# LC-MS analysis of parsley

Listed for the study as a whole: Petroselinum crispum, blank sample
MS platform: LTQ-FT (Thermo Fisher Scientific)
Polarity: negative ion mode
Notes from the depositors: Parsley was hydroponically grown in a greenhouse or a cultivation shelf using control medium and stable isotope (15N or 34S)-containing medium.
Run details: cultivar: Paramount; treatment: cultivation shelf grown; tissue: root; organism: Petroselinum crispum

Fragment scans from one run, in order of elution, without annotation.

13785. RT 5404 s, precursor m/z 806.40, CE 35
#Ion m/z	Abundance [%]
759.47	100
762.39	73
788.34	36
728.64	26
760.45	17
735.13	11
558.24	10
784.15	7
355.11	6
494.38	5
789.13	5
629.78	5
662.74	5
253.83	5
585.40	5
306.23	5
505.58	5
684.80	4

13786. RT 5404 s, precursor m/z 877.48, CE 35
#Ion m/z	Abundance [%]
813.15	100
831.51	39
859.32	36
793.35	31
809.68	26
849.90	24
832.90	23
805.35	21
503.78	19
682.81	19
811.37	16
312.21	14
858.13	13
695.34	13
862.21	8
845.84	7
833.79	7
361.19	6

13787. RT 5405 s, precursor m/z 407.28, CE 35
#Ion m/z	Abundance [%]
389.37	100
343.38	5

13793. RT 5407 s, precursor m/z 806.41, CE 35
#Ion m/z	Abundance [%]
759.47	100
762.39	47
760.56	34
728.32	15
787.91	13
789.63	10
788.68	7
677.52	7
628.48	7
673.78	6
710.57	6
772.57	5
791.65	5
660.58	5
356.70	5
744.38	5
333.04	4
735.16	4

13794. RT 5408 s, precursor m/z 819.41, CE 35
#Ion m/z	Abundance [%]
665.46	100
775.58	55
757.60	51
621.40	47
713.59	34
772.44	32
623.39	31
641.47	31
476.30	31
445.37	25
521.18	24
683.32	24
437.37	23
547.54	22
263.30	21
695.48	20
614.53	20
773.32	20

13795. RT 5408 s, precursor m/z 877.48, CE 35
#Ion m/z	Abundance [%]
812.97	100
546.42	55
859.61	29
858.81	27
805.41	25
428.56	23
748.45	23
792.99	21
545.64	20
833.29	20
845.55	18
539.41	16
831.80	16
759.13	16
517.40	15
834.39	14
688.90	13
877.52	12

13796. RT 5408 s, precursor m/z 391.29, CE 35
#Ion m/z	Abundance [%]
345.29	100
373.41	42
327.29	23
347.25	14
374.44	8
337.35	8
371.11	6
375.43	5
344.66	5
331.42	4
349.07	3

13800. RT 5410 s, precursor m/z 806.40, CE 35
#Ion m/z	Abundance [%]
759.58	100
762.64	61
788.59	36
760.55	22
758.89	21
787.75	17
728.59	13
666.33	11
547.50	10
524.26	10
592.33	10
779.66	8
669.47	7
272.38	7
517.82	6
633.17	5
602.75	5
754.61	5

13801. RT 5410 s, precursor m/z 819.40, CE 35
#Ion m/z	Abundance [%]
665.22	100
772.51	82
775.61	74
757.47	65
577.47	57
674.68	50
547.43	47
621.48	43
647.79	38
623.36	38
801.29	37
559.46	37
683.38	34
713.48	32
579.09	31
561.30	29
531.37	29
475.37	26

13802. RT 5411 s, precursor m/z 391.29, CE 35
#Ion m/z	Abundance [%]
345.26	100
373.32	58
327.31	14
347.01	10
337.24	8
374.36	7
299.45	5
375.38	5
354.96	4
311.32	4
357.44	3

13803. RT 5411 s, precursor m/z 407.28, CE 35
#Ion m/z	Abundance [%]
389.38	100
343.40	8

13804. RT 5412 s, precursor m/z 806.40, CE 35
#Ion m/z	Abundance [%]
760.42	100
761.46	48
728.46	42
763.37	41
762.43	37
788.79	32
789.70	22
684.50	21
300.52	16
785.89	14
784.64	14
287.87	10
729.41	10
679.70	10
738.39	10
667.73	9
723.99	9
746.50	8

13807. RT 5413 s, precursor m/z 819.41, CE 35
#Ion m/z	Abundance [%]
775.32	100
665.25	99
561.25	53
621.47	48
801.45	39
547.41	37
623.21	36
713.83	33
503.46	32
731.74	31
772.71	31
674.81	29
531.43	29
757.53	29
373.45	25
533.68	23
727.39	23
577.48	22

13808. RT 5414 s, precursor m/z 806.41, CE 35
#Ion m/z	Abundance [%]
760.52	100
763.46	77
728.45	71
788.51	70
789.14	56
761.67	45
729.53	33
403.28	30
762.52	29
723.38	22
552.40	22
579.56	21
783.08	20
323.24	19
666.83	18
789.85	18
730.96	17
487.27	15

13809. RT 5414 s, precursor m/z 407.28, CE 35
#Ion m/z	Abundance [%]
389.43	100
343.37	7

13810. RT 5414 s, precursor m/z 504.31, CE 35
#Ion m/z	Abundance [%]
307.38	100
458.04	5
486.36	4
459.99	3

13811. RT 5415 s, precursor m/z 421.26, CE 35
#Ion m/z	Abundance [%]
375.08	100
402.91	81
339.36	74
377.38	62
403.58	54
357.36	48
353.15	37
375.70	32
341.33	24
239.41	20
325.45	19
293.03	16
301.25	15
392.67	14
335.43	13
151.13	11
337.88	10
323.35	10

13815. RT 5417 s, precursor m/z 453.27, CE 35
#Ion m/z	Abundance [%]
407.35	100
435.14	5

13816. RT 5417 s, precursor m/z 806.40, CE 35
#Ion m/z	Abundance [%]
763.57	100
789.55	69
760.61	65
762.48	50
679.25	43
729.73	42
761.61	31
788.40	27
728.42	26
759.22	26
307.39	25
708.34	19
538.68	17
701.29	15
744.56	15
737.90	13
616.66	13
716.43	12

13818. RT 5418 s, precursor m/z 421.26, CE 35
#Ion m/z	Abundance [%]
377.28	100
374.91	86
403.39	83
376.25	75
321.37	66
353.02	63
402.46	62
357.17	52
385.23	38
325.37	36
339.18	34
323.29	28
349.15	24
187.13	23
153.02	23
239.14	22
285.04	22
235.07	22

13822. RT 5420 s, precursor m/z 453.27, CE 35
#Ion m/z	Abundance [%]
407.35	100
435.04	5

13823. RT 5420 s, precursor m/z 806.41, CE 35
#Ion m/z	Abundance [%]
760.45	100
763.64	58
788.44	55
789.49	54
761.80	46
762.48	34
728.70	27
641.71	19
746.44	18
767.01	12
497.12	12
719.28	11
353.46	10
600.69	10
603.53	10
729.47	9
806.76	7
553.97	7

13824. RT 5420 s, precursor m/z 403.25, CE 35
#Ion m/z	Abundance [%]
385.36	100
387.40	45
357.01	27
339.35	22
369.58	14
359.13	13
341.48	13
380.88	7
345.41	6
357.73	6
309.01	6
257.32	6
323.52	6
329.86	5
157.24	5
331.17	5
366.72	4
355.41	3

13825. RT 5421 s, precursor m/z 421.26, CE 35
#Ion m/z	Abundance [%]
403.18	100
377.18	54
374.92	45
325.12	24
375.78	23
339.40	23
151.02	15
406.21	10
303.18	9
353.22	9
393.14	9
266.28	8
405.33	8
187.20	8
263.32	8
345.70	7
251.20	7
361.13	7

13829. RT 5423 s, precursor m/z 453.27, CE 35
#Ion m/z	Abundance [%]
407.34	100
435.19	5

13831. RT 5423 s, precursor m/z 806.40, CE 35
#Ion m/z	Abundance [%]
760.58	100
789.06	63
762.34	42
763.41	34
738.78	23
761.60	19
759.90	18
739.81	16
728.43	15
315.35	15
790.22	13
729.49	13
744.40	12
306.15	11
533.80	10
647.63	9
726.47	9
353.28	8

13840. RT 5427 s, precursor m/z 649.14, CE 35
#Ion m/z	Abundance [%]
605.27	100
631.32	60
630.38	20
640.61	20
504.64	15
575.69	15
282.46	14
507.31	13
551.80	11
593.46	8
592.07	8
418.25	8
253.51	8
606.26	7
577.67	7
445.76	7
481.69	7
379.06	6

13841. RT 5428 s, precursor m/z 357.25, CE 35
#Ion m/z	Abundance [%]
339.41	100
341.33	19
323.26	9
257.26	8
338.79	8
271.20	6
313.39	6
229.17	6
285.35	5
311.36	5
315.32	5
297.34	4
185.10	4
231.22	3
263.24	3

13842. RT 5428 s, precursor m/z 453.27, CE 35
#Ion m/z	Abundance [%]
408.43	100
407.57	17
436.21	7
410.29	3

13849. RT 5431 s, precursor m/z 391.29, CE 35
#Ion m/z	Abundance [%]
345.30	100
373.33	45
327.38	22
375.36	9
347.18	9
374.39	6
337.21	4
305.20	3
203.17	3

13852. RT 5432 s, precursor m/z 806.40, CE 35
#Ion m/z	Abundance [%]
762.39	100
759.60	36
788.49	33
760.63	19
728.50	18
610.54	16
710.52	12
756.17	10
738.49	9
666.62	9
744.58	8
754.40	8
295.31	7
305.82	7
568.36	7
653.46	7
772.68	7
329.42	7

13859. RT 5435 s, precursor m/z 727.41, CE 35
#Ion m/z	Abundance [%]
681.24	100
709.23	21
279.43	15
669.10	14
477.00	10
443.15	8
373.17	8
555.37	8
688.62	6
238.82	6
413.40	6
388.32	6
400.04	6
383.11	6
465.24	6
469.59	5
385.04	5
397.35	5

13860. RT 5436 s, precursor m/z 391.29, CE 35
#Ion m/z	Abundance [%]
345.18	100
373.36	47
327.38	12
374.30	7
375.35	5

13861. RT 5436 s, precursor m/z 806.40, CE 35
#Ion m/z	Abundance [%]
762.48	100
788.58	36
754.56	34
759.51	29
666.62	18
728.50	16
736.46	13
772.30	10
710.64	9
787.83	9
744.41	7
719.45	7
306.15	6
610.58	6
692.60	6
566.61	6
662.32	5
607.72	5

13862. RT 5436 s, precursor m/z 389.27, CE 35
#Ion m/z	Abundance [%]
371.36	100
373.38	14
372.44	13
343.27	7
374.53	3

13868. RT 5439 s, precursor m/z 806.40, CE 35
#Ion m/z	Abundance [%]
762.52	100
788.52	66
754.54	59
759.48	49
710.54	28
728.49	28
761.91	18
685.35	17
524.56	17
628.56	16
680.18	15
772.17	15
692.37	15
500.52	11
667.68	11
738.80	10
736.28	10
787.17	10

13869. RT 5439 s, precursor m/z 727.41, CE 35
#Ion m/z	Abundance [%]
681.30	100
709.17	27
633.13	16
727.19	11
402.70	11
655.83	11
613.57	10
469.34	10
683.32	8
684.14	7
569.58	7
610.49	6
559.71	6
639.39	6
666.22	6
473.57	5
424.69	5
696.25	5

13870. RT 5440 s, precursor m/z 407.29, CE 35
#Ion m/z	Abundance [%]
389.41	100
343.37	7

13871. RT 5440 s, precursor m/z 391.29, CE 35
#Ion m/z	Abundance [%]
345.27	100
373.32	65
327.41	16
374.12	10
375.37	9
337.22	7
347.16	7
363.29	7
371.27	6
372.36	5
331.70	5
317.04	3

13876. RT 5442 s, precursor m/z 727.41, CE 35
#Ion m/z	Abundance [%]
681.27	100
709.31	12
625.19	10
454.25	9
691.28	7
431.07	7
683.45	7
651.73	5
655.51	5
481.48	5
660.63	4
573.78	4
373.43	4
281.53	4
682.66	3
307.35	3

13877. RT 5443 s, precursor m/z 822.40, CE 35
#Ion m/z	Abundance [%]
778.48	100
744.59	70
804.43	59
726.47	34
760.15	20
803.75	10
708.29	9
785.81	8
546.56	7
600.57	6
770.40	6
610.73	5
672.49	5
515.44	4
708.93	4
639.77	4
626.52	4
607.47	3

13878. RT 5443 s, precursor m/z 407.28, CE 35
#Ion m/z	Abundance [%]
389.37	100
343.36	7

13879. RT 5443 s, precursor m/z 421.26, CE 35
#Ion m/z	Abundance [%]
375.06	100
403.13	77
339.36	73
325.22	40
405.20	31
377.69	28
350.32	24
329.70	24
357.50	22
398.64	17
332.86	17
278.13	16
353.08	16
375.91	14
385.13	14
421.30	13
331.11	13
401.37	13

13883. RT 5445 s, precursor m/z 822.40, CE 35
#Ion m/z	Abundance [%]
778.49	100
744.41	59
726.50	51
804.36	36
760.45	9
770.51	8
788.40	6
708.54	6
657.00	4
786.15	4
646.51	3
669.12	3

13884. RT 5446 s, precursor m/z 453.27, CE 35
#Ion m/z	Abundance [%]
407.37	100
435.27	5
420.37	5

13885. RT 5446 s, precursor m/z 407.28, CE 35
#Ion m/z	Abundance [%]
389.37	100
343.30	7

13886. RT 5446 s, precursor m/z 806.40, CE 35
#Ion m/z	Abundance [%]
789.52	100
763.45	62
788.36	52
755.42	48
729.51	37
762.58	33
711.47	26
754.47	18
610.83	15
628.41	14
685.70	13
760.43	13
667.73	11
744.66	11
693.55	10
610.00	10
737.36	10
723.50	10

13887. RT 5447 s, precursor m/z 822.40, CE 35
#Ion m/z	Abundance [%]
778.43	100
779.40	82
744.49	72
726.50	57
745.49	55
804.34	42
727.53	33
760.43	30
805.36	20
761.45	13
708.46	10
669.71	10
709.52	9
770.24	9
771.33	8
683.50	7
738.60	7
786.85	6

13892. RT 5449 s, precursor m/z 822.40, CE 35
#Ion m/z	Abundance [%]
778.52	100
744.44	83
726.52	38
804.37	34
760.50	18
708.47	10
770.30	8
788.35	7
664.56	5
672.61	5
777.81	4
484.40	4
700.65	4
498.66	4
703.37	3
803.59	3
682.31	3
589.57	3

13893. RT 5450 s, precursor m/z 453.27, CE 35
#Ion m/z	Abundance [%]
407.43	100
420.44	7
434.89	5

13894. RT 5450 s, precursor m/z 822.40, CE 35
#Ion m/z	Abundance [%]
778.38	100
744.48	56
779.45	50
745.41	43
726.48	42
804.42	39
727.50	19
760.41	18
805.45	16
770.41	12
761.44	8
787.93	5
743.73	5
708.56	4
518.36	4
701.52	4
771.46	4
652.38	4

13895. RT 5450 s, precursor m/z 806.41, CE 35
#Ion m/z	Abundance [%]
763.54	100
754.69	88
762.43	75
788.41	75
789.49	74
728.54	64
755.52	46
711.67	42
773.58	41
771.00	38
760.35	37
692.45	34
610.31	32
772.03	29
736.39	29
611.32	28
566.39	22
737.72	21

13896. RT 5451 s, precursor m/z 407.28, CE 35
#Ion m/z	Abundance [%]
389.39	100
343.27	5

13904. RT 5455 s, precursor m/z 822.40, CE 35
#Ion m/z	Abundance [%]
778.41	100
744.46	81
779.46	45
726.45	36
745.43	30
804.39	27
727.43	17
760.44	15
805.47	13
761.47	8
770.43	5
708.47	5
788.30	5
516.58	4
600.56	3
534.61	3
644.63	3

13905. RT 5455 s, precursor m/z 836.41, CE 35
#Ion m/z	Abundance [%]
790.39	100
818.32	41
758.21	24
623.52	20
505.94	19
770.87	15
792.57	14
648.33	13
737.44	10
291.00	9
716.77	9
649.31	8
544.59	8
555.78	8
578.60	7
488.43	7
704.46	6
793.73	6

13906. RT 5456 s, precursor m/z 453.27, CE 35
#Ion m/z	Abundance [%]
407.36	100
435.14	5
420.41	3

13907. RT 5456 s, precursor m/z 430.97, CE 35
#Ion m/z	Abundance [%]
281.05	100
168.97	99
412.39	59
387.04	30
259.15	29
360.30	26
413.38	26
298.17	25
341.18	22
269.17	21
367.37	21
385.23	17
339.46	16
394.78	16
370.97	14
231.09	13
415.05	13
324.13	13

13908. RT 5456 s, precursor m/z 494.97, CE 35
#Ion m/z	Abundance [%]
431.11	100
255.33	32
256.32	5
456.28	3

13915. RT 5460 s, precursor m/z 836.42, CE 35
#Ion m/z	Abundance [%]
790.68	100
818.22	91
836.55	44
770.15	38
792.43	38
758.32	18
782.42	17
809.39	16
789.86	15
526.47	14
793.72	13
800.38	13
495.42	12
492.57	12
592.88	12
256.37	12
762.64	11
583.43	10

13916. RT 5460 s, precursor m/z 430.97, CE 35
#Ion m/z	Abundance [%]
168.97	100
281.11	95
412.32	68
413.45	52
398.19	25
342.24	23
298.17	22
300.31	21
368.03	21
231.04	20
152.88	18
414.13	16
387.20	15
269.00	14
385.05	13
221.32	12
279.15	11
386.44	9

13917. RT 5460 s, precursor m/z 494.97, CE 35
#Ion m/z	Abundance [%]
431.04	100
255.27	38
256.28	7

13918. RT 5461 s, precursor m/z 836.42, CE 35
#Ion m/z	Abundance [%]
791.59	100
819.39	51
790.66	49
792.55	29
621.72	22
762.49	21
705.27	18
257.32	15
774.42	14
675.21	13
741.15	13
561.39	13
404.49	12
717.56	12
673.37	12
353.07	11
780.20	11
748.94	11

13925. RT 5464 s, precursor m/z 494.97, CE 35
#Ion m/z	Abundance [%]
431.06	100
255.23	31
256.33	5

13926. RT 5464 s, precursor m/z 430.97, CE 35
#Ion m/z	Abundance [%]
281.04	100
168.95	86
412.42	27
387.22	15
413.36	14
269.23	12
231.07	9
326.76	9
385.18	9
152.95	9
400.45	8
370.47	8
300.40	7
411.03	6
398.32	6
399.39	6
344.28	6
305.05	6

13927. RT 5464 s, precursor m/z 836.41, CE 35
#Ion m/z	Abundance [%]
790.57	100
616.02	24
818.34	16
701.44	16
817.62	13
578.31	12
681.78	11
792.75	10
722.89	9
800.29	7
763.74	7
692.34	7
466.54	7
661.60	7
802.25	6
583.39	6
304.36	6
410.36	6

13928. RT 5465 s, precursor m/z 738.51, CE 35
#Ion m/z	Abundance [%]
279.27	100
738.60	9
476.33	9
674.22	6
692.38	4
676.20	3

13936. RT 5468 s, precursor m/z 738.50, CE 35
#Ion m/z	Abundance [%]
279.26	100
476.34	5
692.43	5
720.58	5
721.48	5
674.61	4
458.20	4
694.21	4
702.30	3

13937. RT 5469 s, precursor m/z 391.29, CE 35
#Ion m/z	Abundance [%]
345.30	100
373.28	53
327.31	13
337.31	9
347.31	8
375.30	8
374.39	5

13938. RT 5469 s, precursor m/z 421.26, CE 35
#Ion m/z	Abundance [%]
403.21	100
374.83	51
376.81	43
377.49	35
357.34	26
341.42	24
339.21	22
343.28	21
352.90	18
286.06	16
404.66	15
325.24	13
351.10	13
321.35	11
236.87	9
317.11	8
363.69	8
323.49	8

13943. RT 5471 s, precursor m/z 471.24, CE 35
#Ion m/z	Abundance [%]
295.33	100
311.20	64
427.21	53
409.18	45
453.35	38
426.16	31
387.35	15
424.95	13
210.13	12
435.31	12
452.46	11
324.16	10
269.32	9
305.36	9
461.81	8
443.38	8
436.48	8
383.66	8

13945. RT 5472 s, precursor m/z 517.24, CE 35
#Ion m/z	Abundance [%]
473.33	100
453.97	64
481.38	63
499.35	44
463.52	33
461.27	32
158.08	29
402.99	28
305.23	25
276.97	20
277.63	20
423.58	20
435.46	20
445.21	19
399.18	18
432.43	16
446.54	15
475.50	15

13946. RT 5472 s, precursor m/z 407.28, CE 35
#Ion m/z	Abundance [%]
389.38	100
343.44	5

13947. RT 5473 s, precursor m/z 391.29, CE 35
#Ion m/z	Abundance [%]
345.34	100
373.25	74
327.42	18
374.39	11
375.44	8
371.41	4
305.18	4
303.41	3
337.24	3

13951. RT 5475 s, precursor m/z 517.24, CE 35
#Ion m/z	Abundance [%]
463.35	100
454.29	67
499.28	50
411.52	43
305.06	39
432.71	35
455.56	31
475.53	24
414.17	20
459.35	18
312.67	18
500.96	15
265.07	15
488.88	14
249.22	12
217.28	11
471.40	10
389.74	10
